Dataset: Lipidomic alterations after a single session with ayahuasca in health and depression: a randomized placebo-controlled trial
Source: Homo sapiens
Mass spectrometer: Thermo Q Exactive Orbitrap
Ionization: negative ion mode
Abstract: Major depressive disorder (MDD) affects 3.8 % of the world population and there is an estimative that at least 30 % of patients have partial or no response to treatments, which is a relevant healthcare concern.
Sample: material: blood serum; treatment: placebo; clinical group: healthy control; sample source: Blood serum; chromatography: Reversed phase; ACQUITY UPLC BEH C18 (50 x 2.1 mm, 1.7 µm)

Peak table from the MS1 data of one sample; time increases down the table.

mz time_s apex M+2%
110.9758 750 2.7e5 -
323.1686 750 2.2e5 -
369.1916 750 2.2e5 -
351.1578 750 2.1e5 -
280.9788 750 2.0e5 -
169.0506 750 2.3e5 -
247.1185 750 2.2e5 -
245.1758 750 2.2e5 -
327.1907 751 4.5e5 -
203.0926 751 2.5e5 -
413.3271 751 1.9e5 -
509.4212 751 1.9e5 -
475.1746 752 2.7e5 -
214.1086 752 2.3e5 -
369.1683 752 2.3e5 -
424.3877 752 2.0e5 -
133.9917 753 2.9e5 -
339.1578 753 2.5e5 -
239.1287 753 4.6e5 -
343.1397 753 2.6e5 -
415.1741 753 2.6e5 -
211.0975 753 2.6e5 -
422.2048 753 2.0e5 -
441.0178 754 4.1e5 -
423.1790 754 3.8e5 -
467.3122 754 2.9e5 -
253.1436 754 2.7e5 -
531.2813 754 2.5e5 -
287.9943 754 2.4e5 -
195.1026 754 2.3e5 -
141.0225 754 2.1e5 -
447.0350 754 1.9e5 -
328.1682 754 1.8e5 -
457.9989 754 1.4e5 -
473.2816 755 4.6e5 -
385.1874 755 3.8e5 -
483.1732 755 2.9e5 -
267.1238 755 2.7e5 -
135.0452 755 2.3e5 -
469.1574 755 2.3e5 -
389.2903 755 2.1e5 -
452.2141 755 2.1e5 -
491.2862 755 2.0e5 -
204.0264 755 2.0e5 -
439.3792 755 2.0e5 -
257.0520 755 1.6e5 -
266.1515 756 3.6e5 -
509.2520 756 2.1e5 -
259.0825 756 1.8e5 -
314.1683 756 1.8e5 -
341.2062 756 2.5e5 -
338.2395 756 2.5e5 -
383.3166 756 2.2e5 -
111.0452 756 2.0e5 -
552.2655 756 1.6e5 -
360.0168 757 3.1e5 -
243.1963 757 2.4e5 -
459.2238 757 2.0e5 -
149.0607 757 1.8e5 -
201.1496 757 1.6e5 -
197.0819 758 2.7e5 -
427.2334 758 2.2e5 -
358.9618 758 2.1e5 -
141.0920 758 2.1e5 -
275.1139 758 1.6e5 -
287.0447 758 2.0e5 -
328.1839 758 1.8e5 -
409.4048 758 1.8e5 -
425.2755 758 1.7e5 -
431.1920 758 1.7e5 -
257.2397 759 2.4e5 -
439.2104 759 2.3e5 -
166.0873 759 2.1e5 -
401.2542 759 2.1e5 -
371.2800 759 1.6e5 -
217.0137 760 3.1e5 -
461.2757 760 3.1e5 -
281.1745 760 2.1e5 -
509.4208 760 1.9e5 -
305.1606 761 4.4e5 -
377.2182 761 1.9e5 -
302.9989 761 1.8e5 -
168.0301 761 1.8e5 -
531.3167 761 1.6e5 -
227.0925 761 3.9e5 -
391.2336 761 2.0e5 -
293.0800 762 2.8e5 -
319.1399 762 2.7e5 -
434.2029 762 2.0e5 -
413.2540 762 1.8e5 -
287.1138 763 4.1e5 -
381.2046 763 2.4e5 -
436.1823 763 2.3e5 -
137.0608 763 2.1e5 -
482.2238 763 1.8e5 -
536.2712 763 2.9e5 -
523.2554 763 2.3e5 -
339.1215 763 2.2e5 -
144.1110 763 2.0e5 -
172.1061 763 1.7e5 -
151.0400 764 2.9e5 -
327.1449 764 2.8e5 -
465.2261 764 2.4e5 -
153.0226 764 2.4e5 -
452.2138 764 2.1e5 -
253.0848 764 1.9e5 -
214.1894 764 1.8e5 -
467.3739 764 1.6e5 -
280.9785 764 1.6e5 -
173.0818 765 2.9e5 -
552.2657 765 2.2e5 -
481.2211 765 1.7e5 -
397.2237 765 1.6e5 -
131.0713 766 2.4e5 -
395.1663 766 2.0e5 -
422.2050 766 1.8e5 -
423.4207 766 1.7e5 -
130.9921 766 2.3e5 -
380.1568 766 2.2e5 -
419.2650 766 2.0e5 -
496.2396 766 1.7e5 -
264.1608 766 1.7e5 -
425.1946 766 1.6e5 -
661.5482 767 3.8e5 -
519.1490 767 3.2e5 -
478.2292 767 2.9e5 -
438.1980 767 2.5e5 -
495.4420 767 2.4e5 -
445.2076 767 2.3e5 -
508.2395 767 2.3e5 -
329.1970 767 1.8e5 -
353.3061 767 1.8e5 -
330.1644 767 1.7e5 -
487.2541 768 2.4e5 -
509.3529 768 2.1e5 -
323.0904 768 2.1e5 -
297.2070 768 1.9e5 -
361.0120 768 1.8e5 -
351.1215 768 3.5e5 -
397.1996 768 2.8e5 -
501.2705 768 2.2e5 -
145.0869 768 2.1e5 -
382.1308 768 2.1e5 -
477.2696 768 1.8e5 -
413.3274 769 1.5e5 -
517.2645 769 1.4e5 -
353.1734 770 2.6e5 -
343.0369 770 2.3e5 -
247.1186 770 2.0e5 -
255.1602 770 1.9e5 -
467.3739 770 1.7e5 -
311.1499 771 2.2e5 -
149.0608 771 1.3e5 -
309.1111 771 3.2e5 -
355.1527 771 2.5e5 -
253.1076 771 2.4e5 -
478.2292 771 2.3e5 -
403.2700 771 2.1e5 -
429.2491 771 2.1e5 -
231.1237 771 2.1e5 -
256.2002 771 1.8e5 -
284.9905 771 1.5e5 -
409.1817 771 1.4e5 -
425.2759 772 2.2e5 -
395.1658 772 2.1e5 -
101.0608 772 2.0e5 -
357.1322 772 1.9e5 -
457.2805 772 1.9e5 -
411.2150 772 1.9e5 -
413.2907 772 1.4e5 -
365.1373 773 4.7e5 -
367.1527 773 3.3e5 -
279.1004 773 3.0e5 -
311.1268 773 2.8e5 -
361.9890 773 2.3e5 -
667.5983 773 2.1e5 -
293.1161 773 2.0e5 -
425.1949 773 2.0e5 -
371.2800 773 1.4e5 -
201.1496 773 1.4e5 -
377.1824 773 1.4e5 -
307.0954 774 3.8e5 -
396.1462 774 3.7e5 -
260.9463 774 3.5e5 -
295.0954 774 3.2e5 -
661.5477 774 2.8e5 -
182.9499 774 2.3e5 -
421.1633 774 2.2e5 -
248.5816 774 2.2e5 -
153.0226 774 2.1e5 -
443.2284 774 2.0e5 -
369.1683 774 2.0e5 -
341.1369 774 4.1e5 -
383.1431 774 4.0e5 -
424.1795 774 2.7e5 -
311.2590 774 2.1e5 -
397.1618 775 3.2e5 -
337.1422 775 3.1e5 -
395.1836 775 3.1e5 -
509.2522 775 2.5e5 -
